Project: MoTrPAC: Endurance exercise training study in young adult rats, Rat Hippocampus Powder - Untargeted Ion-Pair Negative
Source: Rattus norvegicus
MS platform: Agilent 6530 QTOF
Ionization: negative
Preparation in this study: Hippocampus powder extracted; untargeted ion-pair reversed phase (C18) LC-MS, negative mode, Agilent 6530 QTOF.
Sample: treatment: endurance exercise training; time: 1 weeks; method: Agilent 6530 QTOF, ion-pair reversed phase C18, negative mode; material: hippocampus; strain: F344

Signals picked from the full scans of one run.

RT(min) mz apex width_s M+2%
17.24 1137.513 3.3e3 11 -
17.24 788.547 2.0e3 33 -
17.24 745.612 1.5e3 13 -
17.24 808.478 1.2e3 12 -
17.24 1020.592 1.1e3 7 -
17.26 825.610 1.7e3 11 -
17.26 447.333 1.6e3 8 -
17.26 494.328 1.4e3 22 -
17.26 776.555 1.4e3 6 -
17.26 913.521 1.2e3 11 -
17.28 409.311 4.4e3 7 -
17.28 818.531 1.7e3 17 -
17.28 862.565 1.2e3 15 -
17.29 472.346 3.9e3 9 -
17.29 796.541 1.7e3 16 -
17.31 863.561 1.5e3 16 -
17.31 738.516 1.2e3 14 -
17.33 863.489 3.6e3 8 -
17.33 778.570 1.7e3 12 -
17.33 748.579 1.5e3 9 -
17.36 1076.535 2.5e3 17 -
17.36 812.514 1.6e3 28 -
17.36 1087.528 1.3e3 16 -
17.38 427.322 3.0e3 10 -
17.38 898.593 1.4e3 13 -
17.38 877.567 1.2e3 17 -
17.39 842.569 1.9e3 8 -
17.39 1014.542 1.1e3 9 -
17.41 795.555 1.8e3 23 -
17.43 551.032 1.7e3 17 -
17.43 776.548 1.2e3 8 -
17.43 926.592 1.1e3 10 -
17.44 840.494 2.7e3 8 -
17.44 864.599 2.0e3 31 -
17.44 711.616 1.7e3 24 -
17.44 748.591 1.5e3 20 -
17.44 713.626 1.5e3 11 -
17.44 813.596 1.3e3 12 -
